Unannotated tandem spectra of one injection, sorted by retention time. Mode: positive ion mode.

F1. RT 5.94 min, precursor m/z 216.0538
m/z,intensità
77.036,0.15
95.046,0.20
105.031,1.00
116.998,0.06
160.986,0.26
165.987,0.03
178.996,0.56
197.006,0.89
198.010,0.03

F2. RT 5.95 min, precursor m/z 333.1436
m/z,intensità
105.030,0.37
106.034,0.03
149.055,1.00
150.059,0.13
178.996,0.04
197.006,0.06
215.016,0.08

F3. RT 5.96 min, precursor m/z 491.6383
m/z,intensità
105.030,0.45
106.033,0.04
149.055,0.68
150.058,0.07
178.996,0.05
197.006,0.09
215.016,0.11
267.045,0.08
285.055,0.09
334.085,1.00
335.088,0.14
345.053,0.04
371.068,0.15
372.071,0.03
389.077,0.10
475.090,0.36
476.093,0.10

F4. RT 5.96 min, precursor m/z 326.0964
m/z,intensità
77.036,0.04
95.046,0.04
105.030,0.85
106.034,0.05
149.055,1.00
150.058,0.10
181.030,0.05
199.039,0.19
207.043,0.04
225.054,0.11
226.057,0.03
303.061,0.05

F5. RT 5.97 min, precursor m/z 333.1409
m/z,intensità
105.030,0.35
106.033,0.03
149.055,1.00
150.058,0.13
178.996,0.03
197.006,0.05
215.016,0.07

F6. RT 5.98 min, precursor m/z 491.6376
m/z,intensità
105.030,0.45
106.033,0.04
149.055,0.68
150.058,0.07
178.995,0.06
197.005,0.08
215.015,0.11
267.045,0.08
285.054,0.09
334.085,1.00
335.087,0.13
345.052,0.04
371.067,0.15
372.070,0.03
389.077,0.10
475.089,0.35
476.092,0.10

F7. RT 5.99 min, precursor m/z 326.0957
m/z,intensità
95.045,0.04
105.030,0.80
106.033,0.06
149.055,1.00
150.058,0.10
181.029,0.05
199.038,0.16
207.042,0.05
225.053,0.11
303.060,0.05

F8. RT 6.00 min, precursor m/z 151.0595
m/z,intensità
77.036,0.26
95.046,0.30
96.049,0.03
105.031,1.00
106.034,0.13
149.055,0.16

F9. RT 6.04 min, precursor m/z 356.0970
m/z,intensità
105.030,0.65
149.055,1.00
150.057,0.05
160.986,0.05
163.023,0.06
178.996,0.11
197.006,0.21
215.015,0.33
267.046,0.09
285.055,0.12
311.069,0.15

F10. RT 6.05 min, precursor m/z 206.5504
m/z,intensità
77.036,0.20
95.045,0.24
105.031,1.00
106.037,0.05
116.998,0.09
160.985,0.25
165.985,0.03
178.996,0.48
180.000,0.05
197.006,0.94
198.010,0.05

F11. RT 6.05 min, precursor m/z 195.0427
m/z,intensità
56.969,0.06
77.037,0.23
95.045,0.21
95.082,0.08
105.031,1.00
107.046,0.09
116.998,0.08
135.039,0.12
160.985,0.21
178.995,0.46
184.001,0.10

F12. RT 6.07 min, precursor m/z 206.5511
m/z,intensità
77.037,0.14
81.065,0.05
83.084,0.04
84.958,0.08
91.053,0.04
95.046,0.18
95.083,0.05
105.031,0.87
106.043,0.07
107.083,0.04
116.998,0.09
150.980,0.05
160.987,0.22
161.987,0.04
163.020,0.06
169.011,0.04
171.030,0.04
174.981,0.06
178.997,0.46
180.001,0.07
183.999,0.05
185.045,0.05
189.038,0.04
190.153,0.04
195.060,0.04
197.006,1.00
198.010,0.10
199.040,0.04
199.061,0.04
203.052,0.04

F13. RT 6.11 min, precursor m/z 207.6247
m/z,intensità
77.037,0.16
84.957,0.09
95.046,0.15
105.030,1.00
109.099,0.05
116.997,0.06
117.066,0.06
128.982,0.05
149.055,0.16
160.986,0.11
174.977,0.05
178.997,0.41
185.044,0.05
189.036,0.05
197.006,0.68
203.052,0.07

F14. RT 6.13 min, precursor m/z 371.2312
m/z,intensità
79.053,0.03
83.084,0.06
95.081,0.04
97.098,0.13
105.031,0.30
107.082,0.06
109.099,0.08
125.092,0.26
126.099,0.03
127.110,0.04
135.075,0.05
135.112,0.03
145.096,0.04
149.056,1.00
150.056,0.05
163.105,0.04
171.096,0.05
178.999,0.04
189.041,0.04
189.107,0.10
215.016,0.15
227.054,0.14
227.122,0.04
245.063,0.32
247.077,0.06
263.073,0.23
267.046,0.11
285.053,0.05
286.102,0.03
293.159,0.03
301.086,0.07
319.096,0.08
369.250,0.18
371.236,0.20

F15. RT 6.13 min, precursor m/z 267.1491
m/z,intensità
81.069,0.04
95.046,0.05
95.085,0.06
105.030,0.22
149.055,0.12
160.988,0.13
163.024,0.07
178.996,0.26
181.034,0.04
197.006,0.41
215.016,0.67
233.024,0.04
249.141,0.31
265.132,0.06
265.255,0.11
267.150,1.00

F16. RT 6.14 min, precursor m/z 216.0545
m/z,intensità
56.963,0.05
77.037,0.15
93.066,0.04
95.047,0.16
105.031,1.00
106.036,0.03
110.972,0.03
115.001,0.03
116.998,0.07
121.025,0.04
128.982,0.03
153.017,0.05
157.014,0.06
160.986,0.31
163.026,0.03
171.029,0.06
175.023,0.04
178.996,0.48
180.000,0.04
186.103,0.04
189.037,0.10
191.052,0.04
197.006,0.97
198.009,0.04
203.055,0.04
207.050,0.03

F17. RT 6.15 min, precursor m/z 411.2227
m/z,intensità
81.068,0.01
105.030,0.05
107.082,0.02
133.096,0.02
149.054,0.04
153.089,0.02
173.127,0.02
197.005,0.03
203.103,0.01
211.088,0.02
215.015,0.03
225.074,0.02
229.068,0.04
233.070,0.04
243.084,0.03
245.066,0.03
247.077,0.04
248.076,0.02
261.088,0.02
263.076,0.04
267.046,0.02
285.055,0.02
285.113,0.02
287.096,0.01
337.195,0.02
353.184,0.03
355.203,0.05
367.169,0.02
371.190,0.05
373.216,0.09
391.224,0.03
408.227,0.01
409.244,0.04
409.300,0.02
409.343,0.02
411.223,1.00

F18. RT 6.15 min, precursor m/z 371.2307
m/z,intensità
79.053,0.06
81.069,0.08
83.082,0.15
97.098,0.26
105.030,0.47
107.083,0.17
109.098,0.13
125.092,0.28
127.107,0.15
135.074,0.06
149.055,1.00
171.027,0.06
171.096,0.08
178.999,0.07
189.040,0.05
189.106,0.12
209.039,0.08
215.018,0.17
227.050,0.22
227.122,0.08
229.068,0.06
231.080,0.05
233.062,0.05
245.062,0.76
246.067,0.05
247.080,0.08
259.076,0.05
263.074,0.47
267.048,0.05
283.078,0.07
301.089,0.15
319.098,0.17
337.193,0.06
355.205,0.25
369.199,0.05
369.249,0.29

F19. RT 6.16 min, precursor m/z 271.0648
m/z,intensità
77.035,0.12
95.046,0.09
99.041,0.07
100.987,0.07
105.031,1.00
116.996,0.06
118.999,0.14
145.015,0.28
149.055,0.28
160.986,0.16
163.023,0.31
178.997,0.40
181.035,0.14
197.006,0.45
198.010,0.09
199.038,0.05
201.000,0.05
215.016,0.84
217.023,0.06
233.024,0.08
245.029,0.08
247.079,0.05
263.037,0.07
267.048,0.15

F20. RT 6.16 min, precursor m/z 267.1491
m/z,intensità
95.046,0.07
105.033,0.17
105.066,0.07
121.100,0.05
123.039,0.05
131.081,0.04
135.077,0.08
144.989,0.04
149.057,0.06
151.067,0.04
160.985,0.07
165.122,0.04
178.995,0.27
181.035,0.06
197.008,0.30
199.057,0.07
209.042,0.04
215.018,0.45
247.071,0.05
249.140,0.33
265.137,0.06
265.256,0.12
267.149,1.00

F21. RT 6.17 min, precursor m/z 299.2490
m/z,intensità
79.053,0.13
81.068,0.36
82.064,0.13
83.083,0.17
91.052,0.11
93.068,0.25
95.082,0.36
97.062,0.10
97.097,0.14
105.030,0.29
107.082,0.26
109.096,0.38
121.098,0.21
123.113,0.18
133.098,0.15
135.113,0.18
137.092,0.12
139.071,0.10
141.125,0.13
149.055,0.13
149.129,0.21
151.142,0.26
163.023,0.10
163.069,0.13
167.139,0.10
178.996,0.17
195.133,0.43
197.008,0.35
215.016,0.43
229.068,0.12
252.261,0.64
253.245,0.10
264.261,0.60
265.262,0.10
282.270,1.00
283.275,0.16

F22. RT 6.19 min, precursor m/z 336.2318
m/z,intensità
86.094,0.20
91.053,0.07
95.047,0.09
95.083,0.11
105.030,1.00
106.033,0.14
109.097,0.13
123.112,0.08
133.097,0.14
135.111,0.09
149.054,0.84
150.058,0.15
151.060,0.12
151.107,0.08
160.987,0.11
173.042,0.08
178.996,0.29
197.007,0.46
201.073,0.09
203.051,0.09
213.073,0.10
215.018,0.60
217.069,0.24
229.069,0.36
231.083,0.20
233.061,0.12
235.077,0.08
243.083,0.14
247.078,0.36
261.092,0.21
267.049,0.23
285.056,0.20
319.187,0.12
322.300,0.11
325.197,0.11
326.196,0.07

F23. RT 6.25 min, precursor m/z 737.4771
m/z,intensità
337.094,0.02
337.222,0.01
421.217,0.01
423.218,0.01
674.273,0.01
733.298,0.01
734.294,0.03
734.399,0.01
734.458,0.01
735.302,0.01
735.356,0.01
735.443,0.03
737.478,1.00

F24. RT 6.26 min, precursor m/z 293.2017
m/z,intensità
81.068,0.12
93.067,0.08
95.045,0.19
101.019,0.09
105.030,0.18
105.065,0.07
107.081,0.09
109.096,0.07
128.981,0.07
149.092,0.06
151.107,1.00
152.111,0.08
156.978,0.09
160.987,0.12
165.122,0.15
174.986,0.22
177.124,0.10
178.996,0.26
192.997,0.19
197.007,0.32
197.043,0.06
199.053,0.07
215.016,0.63
215.054,0.11
216.019,0.07
217.066,0.07
229.067,0.10
231.047,0.13
233.062,0.13
245.063,0.07
247.077,0.17
249.059,0.34
267.048,0.08
285.056,0.14
291.183,0.18
293.201,0.43

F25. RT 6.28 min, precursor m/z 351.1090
m/z,intensità
95.081,0.04
105.030,0.07
107.084,0.04
119.044,0.04
121.097,0.03
149.055,0.06
151.109,0.03
187.060,0.03
189.088,0.03
199.058,0.04
215.016,0.04
229.067,0.08
233.065,0.08
245.065,0.04
247.079,0.07
249.055,0.05
267.043,0.04
309.133,0.03
311.177,0.10
329.187,0.05
334.299,0.04
349.185,0.12
349.226,0.06
351.110,1.00

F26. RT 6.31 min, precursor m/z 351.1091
m/z,intensità
98.973,0.01
105.028,0.03
149.055,0.02
165.089,0.02
189.039,0.02
199.062,0.01
215.016,0.04
227.051,0.02
231.047,0.02
247.079,0.03
249.056,0.03
261.092,0.03
276.997,0.02
277.124,0.03
279.139,0.02
311.175,0.04
329.184,0.04
332.262,0.01
333.200,0.02
333.315,0.02
334.301,0.01
349.220,0.03
349.282,0.01
351.109,1.00

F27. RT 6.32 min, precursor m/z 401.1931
m/z,intensità
95.080,0.03
105.032,0.16
105.067,0.06
106.032,0.03
122.057,0.03
147.040,0.03
149.055,0.37
160.988,0.03
163.070,0.06
163.106,0.04
178.996,0.08
197.006,0.19
215.016,0.18
218.074,0.03
223.118,0.03
247.076,0.04
261.068,0.03
267.041,0.05
271.061,0.11
275.145,0.05
285.058,0.05
287.160,0.03
289.074,0.05
311.179,0.09
319.105,0.03
329.190,0.14
330.194,0.08
345.133,0.40
347.201,0.08
348.199,0.07
353.186,0.06
357.143,0.07
371.207,0.05
399.252,0.08
399.295,0.31
401.193,1.00

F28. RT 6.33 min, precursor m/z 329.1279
m/z,intensità
105.029,0.26
119.046,0.35
120.049,0.04
149.055,1.00
150.058,0.03
163.070,0.54
164.074,0.06
311.177,0.05
327.241,0.04

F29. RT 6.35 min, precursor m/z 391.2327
m/z,intensità
105.029,0.08
119.046,0.13
149.055,0.25
150.059,0.03
153.085,0.05
154.120,0.04
163.070,0.34
166.117,0.17
215.016,0.05
217.067,0.04
223.188,0.14
224.195,0.38
225.037,0.04
231.080,0.04
233.144,0.05
247.074,0.05
263.073,0.06
285.056,0.05
301.122,0.04
311.178,0.09
329.190,0.12
343.167,0.06
345.141,0.04
347.195,0.04
351.109,0.04
365.149,0.06
369.137,0.04
387.137,0.07
389.179,0.05
389.217,0.14
391.234,1.00

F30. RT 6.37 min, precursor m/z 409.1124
m/z,intensità
105.030,0.04
110.067,0.03
121.097,0.03
149.053,0.03
156.075,0.03
195.113,0.04
203.055,0.03
209.065,0.03
215.020,0.03
251.120,0.03
263.073,0.05
293.167,0.03
323.173,0.04
329.190,0.05
349.159,0.05
351.118,0.04
365.151,0.05
366.156,0.05
369.124,0.04
383.159,0.07
387.137,0.09
388.144,0.03
405.148,0.25
406.160,0.03
407.134,0.05
407.228,0.17
407.273,0.08
407.348,0.05
409.113,1.00

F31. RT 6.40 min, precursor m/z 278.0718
m/z,intensità
77.037,0.12
93.066,0.08
95.044,0.10
100.987,0.08
105.030,0.96
106.033,0.06
113.057,0.18
118.996,0.08
121.095,0.07
142.998,0.05
145.014,0.13
149.054,0.31
150.127,0.06
160.987,0.17
163.022,0.26
178.996,0.45
180.001,0.08
181.032,0.21
191.083,0.05
197.006,0.66
198.011,0.05
203.053,0.06
215.016,1.00
231.046,0.08
231.087,0.07
234.942,0.06
238.032,0.05
252.955,0.05
260.194,0.05

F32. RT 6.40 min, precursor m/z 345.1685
m/z,intensità
95.079,0.02
105.030,0.32
106.035,0.03
125.092,0.02
149.057,0.02
158.977,0.02
163.070,0.29
163.109,0.02
173.039,0.02
178.995,0.02
209.064,0.04
215.039,0.10
221.064,0.02
227.052,0.02
233.047,0.13
282.276,0.02
285.031,0.02
289.108,0.44
290.115,0.04
341.091,0.02
345.169,1.00

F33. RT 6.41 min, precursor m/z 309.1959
m/z,intensità
79.052,0.04
81.068,0.03
95.046,0.05
105.029,0.14
107.083,0.04
119.081,0.03
123.041,0.14
125.092,0.03
135.076,0.03
149.056,0.08
151.107,0.05
163.069,0.06
165.086,1.00
166.091,0.10
178.998,0.03
179.100,0.20
193.116,0.80
194.119,0.10
215.016,0.09
245.183,0.05
263.193,0.08
285.057,0.04
291.187,0.06
307.301,0.04

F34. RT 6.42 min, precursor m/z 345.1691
m/z,intensità
95.047,0.02
105.030,0.42
119.083,0.02
149.055,0.04
158.979,0.03
163.070,0.33
164.074,0.04
189.037,0.02
197.003,0.03
209.072,0.03
215.038,0.09
228.969,0.02
233.047,0.11
245.062,0.02
289.108,0.40
290.112,0.04
345.168,1.00

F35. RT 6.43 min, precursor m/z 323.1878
m/z,intensità
109.001,0.12
136.995,1.00
137.998,0.03
155.006,0.14
211.068,0.03

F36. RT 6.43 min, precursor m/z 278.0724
m/z,intensità
91.052,0.05
95.046,0.13
100.987,0.09
105.030,1.00
105.068,0.03
106.035,0.09
113.055,0.11
118.997,0.09
137.006,0.06
145.013,0.24
149.056,0.27
150.057,0.06
155.022,0.04
160.986,0.19
163.022,0.33
178.997,0.35
181.035,0.19
197.006,0.59
215.016,0.69
216.020,0.07
233.025,0.09
234.946,0.06
259.038,0.03
267.046,0.19
273.130,0.04

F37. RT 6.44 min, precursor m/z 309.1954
m/z,intensità
105.030,0.13
149.055,0.06
151.108,0.05
163.072,0.04
165.086,1.00
166.089,0.08
179.100,0.17
179.138,0.03
193.117,0.07
197.008,0.03
215.016,0.06
245.180,0.05
263.194,0.04
291.185,0.03

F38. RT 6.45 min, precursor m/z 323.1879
m/z,intensità
109.001,0.11
136.995,1.00
155.006,0.11
211.066,0.03

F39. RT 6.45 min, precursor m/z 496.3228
m/z,intensità
86.093,0.05
104.103,0.23
124.996,0.06
163.072,0.03
184.068,1.00
185.070,0.06
258.100,0.03
261.100,0.04
313.264,0.05
478.316,0.04
493.299,0.03
496.324,0.18

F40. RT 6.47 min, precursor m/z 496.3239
m/z,intensità
86.094,0.05
104.103,0.20
124.996,0.05
184.067,1.00
185.072,0.05
261.100,0.05
313.263,0.06
478.315,0.03
496.323,0.17

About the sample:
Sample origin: Homo sapiens
Mass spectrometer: impact
Preparation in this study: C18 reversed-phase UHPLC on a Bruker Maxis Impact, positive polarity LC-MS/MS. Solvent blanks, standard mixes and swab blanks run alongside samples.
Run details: material: Urine; method: C18 RP-UHPLC, positive mode, Bruker Maxis Impact
Dataset: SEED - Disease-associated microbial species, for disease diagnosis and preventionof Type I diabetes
